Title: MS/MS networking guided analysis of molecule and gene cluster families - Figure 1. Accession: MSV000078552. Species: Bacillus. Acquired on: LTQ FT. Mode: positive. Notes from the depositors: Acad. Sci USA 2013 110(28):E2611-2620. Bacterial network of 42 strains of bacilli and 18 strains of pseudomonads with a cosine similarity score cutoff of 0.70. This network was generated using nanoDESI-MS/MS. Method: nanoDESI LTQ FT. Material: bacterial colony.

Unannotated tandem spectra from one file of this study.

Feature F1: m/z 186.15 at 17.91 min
169.196; 9999
167.128; 2486
151.131; 1144
139.126; 493
155.048; 365
141.111; 322

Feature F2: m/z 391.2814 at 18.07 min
149.052; 9999
278.972; 3996
167.129; 3379
374.363; 3142
262.264; 2486
260.845; 2058
372.266; 1832
276.282; 1723
345.143; 1706
373.233; 1590
264.297; 1235
236.114; 1206
220.149; 943
322.955; 939
290.361; 773
221.111; 624
382.120; 553
275.095; 543
331.117; 378
222.139; 377
272.971; 370
248.032; 363
344.312; 334

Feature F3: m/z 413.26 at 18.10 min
301.254; 9999
395.292; 5971
366.986; 2798
394.367; 2549
344.929; 1775
396.197; 1691
302.195; 1575
343.720; 1144
189.090; 1074
366.173; 738
233.077; 722
367.907; 710
385.717; 679
234.251; 664
171.049; 655
282.334; 640
191.196; 622
352.789; 604
306.764; 583
276.986; 566
326.884; 521
323.348; 478
355.139; 454
328.171; 413
161.085; 381
232.132; 377
311.298; 377
351.115; 376
345.991; 365
187.149; 363
239.002; 350
293.008; 346
308.282; 334
355.988; 325
315.365; 323
328.969; 304

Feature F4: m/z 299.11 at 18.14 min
271.142; 9999
211.135; 5688
281.148; 4458
280.183; 3786
225.220; 2575
226.087; 1750
282.249; 1622
213.199; 1507
263.258; 1345
208.206; 1080
272.097; 1043
231.108; 1034
212.088; 943
245.311; 886
253.109; 867
179.197; 839
165.005; 783
227.171; 715
136.120; 574
214.096; 551
239.158; 512
230.107; 431
254.214; 412
135.167; 387
268.206; 382
199.178; 365
235.130; 341
255.093; 327
167.152; 314
262.114; 308
209.131; 305

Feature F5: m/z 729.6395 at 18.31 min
376.465; 9999
710.989; 2688
682.740; 1213
711.959; 1023
712.616; 902
683.732; 849
648.149; 771
692.762; 675
641.405; 650
374.141; 545
564.315; 446
375.791; 424
609.950; 417
420.391; 357
423.266; 351
670.274; 350
596.755; 350
364.729; 342
471.558; 337
267.210; 319
656.115; 307
639.661; 306

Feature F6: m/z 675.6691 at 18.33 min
338.392; 9999
657.685; 9301
656.839; 5112
666.816; 3457
658.757; 3054
622.694; 2359
630.254; 2198
613.580; 2057
663.020; 2012
640.518; 1826
631.307; 1645
414.282; 1490
611.099; 1421
473.523; 1369
628.781; 1323
503.327; 1290
520.555; 1222
478.543; 1205
459.518; 1199
505.132; 1150
481.269; 1135
646.719; 1116
601.386; 1110
639.435; 1066
447.421; 1062
475.325; 1046
606.754; 1008
531.461; 925
348.397; 920
632.593; 881
590.876; 857
629.632; 856
477.204; 783
513.652; 758
472.447; 744
624.899; 722

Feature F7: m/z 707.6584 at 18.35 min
688.822; 9999
661.042; 3642
689.570; 3564
660.295; 2534
661.958; 2064
690.272; 1997
652.995; 1948
365.175; 1798
350.295; 1705
675.491; 1629
519.429; 1589
642.965; 1522
570.491; 1343
679.944; 1278
639.983; 1214
264.178; 916
376.314; 909
648.029; 862
638.974; 857
604.058; 850
571.223; 840
435.736; 829
683.874; 824
673.115; 812
629.072; 791
616.789; 768
580.564; 701
569.218; 692
643.951; 676
635.050; 657
414.144; 602
535.662; 560
397.113; 542
480.301; 536
563.253; 532
298.281; 519
